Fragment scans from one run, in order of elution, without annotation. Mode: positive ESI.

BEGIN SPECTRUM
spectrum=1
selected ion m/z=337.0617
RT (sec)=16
m/z|rel. int.
132.003|58
138.052|16
146.018|45
175.045|24
178.008|26
189.061|9
203.077|32
204.024|77
217.056|9
221.052|12
233.051|23
261.046|14
279.056|70
337.061|100
END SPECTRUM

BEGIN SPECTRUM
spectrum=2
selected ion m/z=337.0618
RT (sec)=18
m/z|rel. int.
132.003|56
138.052|16
146.018|43
175.044|28
178.008|30
203.077|41
204.024|62
217.056|10
221.052|15
233.049|25
261.047|17
279.057|75
317.054|14
337.061|100
END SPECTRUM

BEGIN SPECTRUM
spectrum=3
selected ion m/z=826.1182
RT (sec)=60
m/z|rel. int.
146.062|3
159.094|1
188.071|31
189.073|3
205.096|15
206.102|2
209.079|1
249.059|2
540.012|1
622.030|100
623.032|14
624.038|2
END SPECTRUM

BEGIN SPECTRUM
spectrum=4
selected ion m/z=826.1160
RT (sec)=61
m/z|rel. int.
146.060|2
159.090|1
188.071|29
189.074|5
205.097|14
206.100|1
207.061|2
249.059|5
540.006|2
622.029|100
623.029|16
624.033|2
END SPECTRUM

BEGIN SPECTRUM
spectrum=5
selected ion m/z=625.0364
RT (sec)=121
m/z|rel. int.
331.954|1
351.962|1
393.971|2
413.977|2
415.972|1
455.988|2
475.993|2
477.989|4
540.006|11
541.008|2
558.017|4
622.029|100
623.031|16
END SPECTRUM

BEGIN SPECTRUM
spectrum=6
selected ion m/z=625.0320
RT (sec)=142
m/z|rel. int.
331.954|1
393.971|2
413.978|1
415.973|1
455.989|2
475.995|3
477.989|4
540.006|11
541.010|1
558.017|4
622.029|100
623.032|18
END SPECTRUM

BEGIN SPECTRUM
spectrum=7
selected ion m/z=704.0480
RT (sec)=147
m/z|rel. int.
602.017|4
644.008|100
645.017|18
END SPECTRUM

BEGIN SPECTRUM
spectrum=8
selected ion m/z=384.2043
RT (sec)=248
m/z|rel. int.
384.203|100
END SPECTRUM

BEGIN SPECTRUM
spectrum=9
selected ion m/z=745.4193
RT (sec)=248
m/z|rel. int.
745.418|100
END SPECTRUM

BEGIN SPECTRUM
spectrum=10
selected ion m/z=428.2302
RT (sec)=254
m/z|rel. int.
89.061|2
177.109|2
233.072|4
240.110|2
425.222|3
425.725|5
428.229|100
END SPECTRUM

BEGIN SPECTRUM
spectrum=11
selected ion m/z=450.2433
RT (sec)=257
m/z|rel. int.
89.060|2
133.085|4
218.101|2
284.136|1
436.272|2
447.235|5
447.737|4
448.231|3
450.243|100
END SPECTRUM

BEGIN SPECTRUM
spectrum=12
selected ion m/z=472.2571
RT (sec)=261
m/z|rel. int.
89.059|3
142.937|3
144.077|2
233.072|1
469.256|2
469.754|2
470.251|3
472.257|100
END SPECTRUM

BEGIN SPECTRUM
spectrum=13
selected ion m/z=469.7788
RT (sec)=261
m/z|rel. int.
89.058|100
144.078|87
233.068|91
283.040|81
END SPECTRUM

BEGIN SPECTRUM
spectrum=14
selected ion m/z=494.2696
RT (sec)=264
m/z|rel. int.
190.123|4
220.936|4
318.207|5
320.123|3
332.219|9
491.265|3
492.294|10
494.270|100
END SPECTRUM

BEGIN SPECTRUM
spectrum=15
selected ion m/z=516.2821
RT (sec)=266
m/z|rel. int.
133.088|2
144.074|2
177.110|1
295.155|1
333.061|1
513.277|3
513.758|1
514.274|2
516.283|100
END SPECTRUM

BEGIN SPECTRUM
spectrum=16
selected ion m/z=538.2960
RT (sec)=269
m/z|rel. int.
89.059|3
133.086|2
240.114|1
263.199|1
363.247|3
535.281|3
535.788|1
536.289|2
538.296|100
END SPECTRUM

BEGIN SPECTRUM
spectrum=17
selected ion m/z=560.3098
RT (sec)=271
m/z|rel. int.
89.061|1
133.085|1
144.075|2
163.000|1
177.115|1
199.020|3
329.212|2
347.227|2
387.213|6
388.223|2
557.303|2
557.805|2
560.308|100
END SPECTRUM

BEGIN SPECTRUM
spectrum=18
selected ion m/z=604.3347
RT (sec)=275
m/z|rel. int.
89.059|4
144.079|3
166.090|4
604.335|100
END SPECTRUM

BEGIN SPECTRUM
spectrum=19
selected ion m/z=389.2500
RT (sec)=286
m/z|rel. int.
297.485|5
387.233|13
389.251|100
END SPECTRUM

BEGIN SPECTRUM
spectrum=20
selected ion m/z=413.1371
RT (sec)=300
m/z|rel. int.
140.069|3
142.938|100
144.937|6
145.102|5
147.115|3
159.117|4
160.949|3
171.117|3
197.133|7
211.147|3
213.163|8
214.166|4
253.197|15
254.198|4
END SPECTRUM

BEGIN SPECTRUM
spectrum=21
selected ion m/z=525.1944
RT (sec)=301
m/z|rel. int.
136.921|18
154.932|19
164.920|19
172.941|18
177.946|9
195.957|16
222.876|10
234.873|10
253.194|10
327.163|9
407.121|32
425.132|39
443.143|100
522.302|9
END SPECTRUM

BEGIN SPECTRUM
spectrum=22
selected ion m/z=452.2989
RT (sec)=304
m/z|rel. int.
95.084|7
288.232|52
289.235|8
306.247|7
450.287|7
452.300|100
END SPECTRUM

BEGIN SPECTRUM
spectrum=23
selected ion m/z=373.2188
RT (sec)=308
m/z|rel. int.
165.079|5
178.888|7
311.943|4
313.192|7
373.219|100
END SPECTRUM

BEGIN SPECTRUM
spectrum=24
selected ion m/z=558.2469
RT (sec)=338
m/z|rel. int.
142.939|100
144.936|5
160.949|6
438.300|53
439.303|11
460.280|15
478.289|6
555.256|5
END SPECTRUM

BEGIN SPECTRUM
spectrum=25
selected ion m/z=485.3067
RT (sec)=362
m/z|rel. int.
482.284|5
483.296|33
485.310|100
END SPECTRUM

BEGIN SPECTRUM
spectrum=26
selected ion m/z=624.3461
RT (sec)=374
m/z|rel. int.
255.211|18
256.214|4
273.222|4
331.954|2
393.971|3
413.977|2
415.972|2
449.253|3
455.990|3
475.994|2
477.990|5
540.007|13
558.016|4
622.029|100
END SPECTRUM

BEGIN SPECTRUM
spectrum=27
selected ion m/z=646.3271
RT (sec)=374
m/z|rel. int.
157.010|1
163.004|1
179.068|3
199.026|2
217.034|3
451.282|13
452.286|5
469.292|100
470.297|26
471.298|7
511.308|5
512.307|2
644.016|3
646.330|10
END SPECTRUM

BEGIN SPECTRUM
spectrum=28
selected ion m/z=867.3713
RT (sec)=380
m/z|rel. int.
132.986|1
437.194|8
438.201|3
453.169|100
454.172|29
455.166|12
456.171|1
END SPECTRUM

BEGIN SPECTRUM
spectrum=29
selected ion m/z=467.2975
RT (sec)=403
m/z|rel. int.
464.272|3
465.282|11
467.298|100
END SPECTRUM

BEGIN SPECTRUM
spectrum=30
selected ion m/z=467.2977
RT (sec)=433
m/z|rel. int.
371.159|4
465.280|5
467.299|100
END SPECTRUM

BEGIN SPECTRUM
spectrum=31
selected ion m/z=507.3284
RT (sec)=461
m/z|rel. int.
505.351|18
507.329|100
END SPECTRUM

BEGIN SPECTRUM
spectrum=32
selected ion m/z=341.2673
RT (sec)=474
m/z|rel. int.
80.950|6
280.267|5
341.266|100
END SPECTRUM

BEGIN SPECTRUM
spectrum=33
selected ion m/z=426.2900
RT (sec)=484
m/z|rel. int.
281.135|12
311.293|100
337.209|8
339.220|12
357.231|11
365.197|32
426.291|43
END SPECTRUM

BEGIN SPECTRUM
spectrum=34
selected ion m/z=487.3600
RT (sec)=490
m/z|rel. int.
109.102|3
128.953|2
137.132|2
263.042|5
319.109|14
320.108|3
337.117|2
375.173|35
376.175|8
393.185|2
432.231|2
485.282|2
487.359|100
END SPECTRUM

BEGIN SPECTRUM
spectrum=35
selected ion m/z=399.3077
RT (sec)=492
m/z|rel. int.
311.291|15
312.293|8
343.223|36
399.309|100
END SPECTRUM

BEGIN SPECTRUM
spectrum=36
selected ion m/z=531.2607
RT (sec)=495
m/z|rel. int.
361.234|4
495.303|3
529.356|3
531.262|100
END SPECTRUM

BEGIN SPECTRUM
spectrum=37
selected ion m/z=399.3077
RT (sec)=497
m/z|rel. int.
283.262|2
311.294|55
312.297|13
399.308|100
END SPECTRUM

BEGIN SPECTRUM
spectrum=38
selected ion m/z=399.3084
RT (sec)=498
m/z|rel. int.
80.948|2
83.086|2
311.295|100
312.297|17
399.308|48
END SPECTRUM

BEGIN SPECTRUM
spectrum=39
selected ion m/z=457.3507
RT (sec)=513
m/z|rel. int.
139.112|3
343.222|25
344.229|5
345.237|12
457.348|100
END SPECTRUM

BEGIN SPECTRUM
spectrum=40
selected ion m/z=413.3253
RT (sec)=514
m/z|rel. int.
343.219|10
345.240|27
346.242|6
413.324|100
END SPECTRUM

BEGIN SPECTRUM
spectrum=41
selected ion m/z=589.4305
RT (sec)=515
m/z|rel. int.
287.193|4
345.237|13
529.272|5
587.547|34
589.426|100
END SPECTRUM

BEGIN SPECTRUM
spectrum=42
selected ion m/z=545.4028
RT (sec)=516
m/z|rel. int.
128.951|3
545.402|100
END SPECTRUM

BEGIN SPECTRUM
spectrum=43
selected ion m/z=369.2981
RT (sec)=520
m/z|rel. int.
80.947|5
369.297|100
END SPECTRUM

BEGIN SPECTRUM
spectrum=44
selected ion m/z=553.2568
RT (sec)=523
m/z|rel. int.
80.948|2
298.349|5
419.187|5
550.629|100
551.370|2
551.633|46
553.256|77
END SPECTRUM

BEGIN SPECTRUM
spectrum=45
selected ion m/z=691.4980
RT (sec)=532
m/z|rel. int.
216.918|4
691.494|100
END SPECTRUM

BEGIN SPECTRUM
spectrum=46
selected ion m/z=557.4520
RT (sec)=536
m/z|rel. int.
140.067|3
209.078|2
223.090|1
301.211|100
302.215|20
303.219|1
319.221|1
555.279|2
555.393|2
END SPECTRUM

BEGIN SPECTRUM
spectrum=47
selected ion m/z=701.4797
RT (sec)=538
m/z|rel. int.
256.819|3
701.483|100
END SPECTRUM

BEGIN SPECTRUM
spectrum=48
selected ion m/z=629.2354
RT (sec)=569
m/z|rel. int.
137.056|3
184.889|5
299.121|4
313.092|4
331.103|100
332.106|23
343.103|44
344.109|9
387.245|4
627.417|3
627.467|3
629.238|7
END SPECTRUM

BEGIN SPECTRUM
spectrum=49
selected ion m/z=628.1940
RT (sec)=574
m/z|rel. int.
73.049|13
223.063|68
224.065|17
225.044|19
281.049|19
285.012|39
299.062|50
300.063|16
355.068|100
356.075|25
359.033|15
371.099|19
373.085|12
625.035|12
END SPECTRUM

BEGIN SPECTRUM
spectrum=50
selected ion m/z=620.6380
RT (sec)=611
m/z|rel. int.
289.942|5
331.953|13
351.960|5
353.953|5
393.970|19
413.978|12
415.972|12
455.985|16
457.983|6
475.992|18
477.989|40
540.007|100
541.008|12
558.018|31
END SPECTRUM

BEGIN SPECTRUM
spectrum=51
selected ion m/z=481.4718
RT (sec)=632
m/z|rel. int.
181.086|3
225.232|14
226.217|90
227.218|13
242.849|3
243.243|16
254.248|3
281.293|11
282.279|100
283.281|16
284.286|3
299.303|7
310.311|5
311.313|3
END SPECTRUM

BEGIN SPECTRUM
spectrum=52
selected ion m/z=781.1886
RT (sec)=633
m/z|rel. int.
223.062|2
266.997|2
299.064|5
300.062|3
301.051|2
355.073|6
356.073|8
357.067|5
361.021|2
371.103|3
373.098|3
429.087|2
431.088|2
781.186|100
END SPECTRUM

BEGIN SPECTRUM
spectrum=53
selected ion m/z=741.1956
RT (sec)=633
m/z|rel. int.
147.065|21
149.043|34
167.054|24
221.084|20
225.044|24
239.093|28
281.051|61
299.062|100
300.061|32
341.020|32
344.978|21
355.070|25
359.027|44
415.036|28
END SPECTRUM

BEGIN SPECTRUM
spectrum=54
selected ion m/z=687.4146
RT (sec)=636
m/z|rel. int.
137.059|6
183.062|5
190.900|14
237.143|6
284.813|5
342.774|5
685.443|25
687.417|100
END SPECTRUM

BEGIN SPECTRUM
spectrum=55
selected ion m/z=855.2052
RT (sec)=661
m/z|rel. int.
223.062|8
299.064|5
300.061|8
301.061|6
355.071|26
356.070|15
357.066|15
359.029|6
371.101|8
372.103|6
373.096|9
429.090|7
431.088|9
855.206|100
END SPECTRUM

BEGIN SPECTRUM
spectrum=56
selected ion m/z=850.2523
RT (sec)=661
m/z|rel. int.
223.064|19
281.051|11
285.007|14
297.082|13
299.063|20
341.019|13
355.071|100
356.070|33
357.066|18
359.027|29
371.101|38
372.101|12
429.088|21
430.095|11
END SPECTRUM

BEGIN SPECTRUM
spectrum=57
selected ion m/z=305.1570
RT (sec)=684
m/z|rel. int.
80.948|22
82.945|5
303.139|18
305.157|100
END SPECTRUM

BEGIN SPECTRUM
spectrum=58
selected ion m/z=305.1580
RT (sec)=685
m/z|rel. int.
80.947|33
138.907|6
191.071|5
213.014|5
303.139|18
305.158|100
END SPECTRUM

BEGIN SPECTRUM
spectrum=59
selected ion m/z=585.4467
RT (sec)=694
m/z|rel. int.
80.947|3
107.968|3
123.039|5
179.068|5
193.083|4
197.076|5
253.101|6
269.138|3
279.118|5
529.236|3
529.393|6
530.388|4
582.388|3
585.449|100
END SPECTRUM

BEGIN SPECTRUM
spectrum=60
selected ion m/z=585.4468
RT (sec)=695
m/z|rel. int.
80.947|7
82.944|7
123.042|17
137.058|5
179.103|7
181.085|6
209.076|5
295.148|6
529.388|9
558.017|6
582.406|11
583.290|5
583.502|7
585.447|100
END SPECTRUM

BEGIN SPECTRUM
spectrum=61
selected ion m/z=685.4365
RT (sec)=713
m/z|rel. int.
685.437|100
END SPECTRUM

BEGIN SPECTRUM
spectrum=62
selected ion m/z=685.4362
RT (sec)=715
m/z|rel. int.
685.436|100
END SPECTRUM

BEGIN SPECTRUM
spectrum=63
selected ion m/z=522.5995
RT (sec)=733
m/z|rel. int.
80.947|3
90.976|3
123.044|3
125.022|3
158.962|3
195.107|3
221.077|3
251.126|3
281.135|4
295.113|3
311.150|3
519.352|4
520.258|3
522.599|100
END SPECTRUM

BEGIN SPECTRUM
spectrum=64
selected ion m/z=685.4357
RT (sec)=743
m/z|rel. int.
123.041|3
158.963|3
175.034|4
181.084|5
209.076|4
216.921|5
226.951|3
271.114|3
311.147|4
329.157|3
367.176|4
683.428|4
683.630|3
685.435|100
END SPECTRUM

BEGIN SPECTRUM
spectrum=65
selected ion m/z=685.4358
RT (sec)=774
m/z|rel. int.
123.040|4
158.964|8
181.084|6
195.101|5
226.952|4
235.064|3
255.121|6
281.137|3
319.229|4
321.168|4
381.187|3
683.351|5
683.429|7
685.434|100
END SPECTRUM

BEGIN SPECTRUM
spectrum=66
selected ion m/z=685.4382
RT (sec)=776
m/z|rel. int.
137.058|6
226.949|7
237.109|5
253.145|4
267.123|7
341.171|4
683.450|8
683.587|4
685.437|100
END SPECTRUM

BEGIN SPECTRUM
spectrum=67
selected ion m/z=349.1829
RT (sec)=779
m/z|rel. int.
123.041|5
193.084|4
235.092|6
291.120|4
347.166|13
349.183|100
END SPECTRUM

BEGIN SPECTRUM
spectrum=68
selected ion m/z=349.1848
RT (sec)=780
m/z|rel. int.
80.947|4
90.977|4
231.060|3
291.154|3
293.136|6
347.170|13
347.214|4
347.259|3
349.183|100
END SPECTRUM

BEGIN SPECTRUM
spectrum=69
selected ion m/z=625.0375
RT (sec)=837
m/z|rel. int.
331.954|1
393.970|3
413.977|1
415.973|1
455.988|2
475.994|2
477.989|4
540.007|11
541.009|1
558.017|3
622.029|100
623.031|18
END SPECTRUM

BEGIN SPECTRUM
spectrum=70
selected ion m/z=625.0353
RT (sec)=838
m/z|rel. int.
331.954|1
393.970|2
413.976|2
415.972|2
455.987|2
475.995|2
477.989|4
540.006|11
541.008|1
558.017|4
622.028|100
623.032|18
END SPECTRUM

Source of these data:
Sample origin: Homo sapiens
Mass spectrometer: maXis
Preparation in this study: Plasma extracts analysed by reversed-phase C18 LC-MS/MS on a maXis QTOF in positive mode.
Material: blood plasma
Method: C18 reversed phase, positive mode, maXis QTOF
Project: ONR - Human-Plasma - QTOF
MassIVE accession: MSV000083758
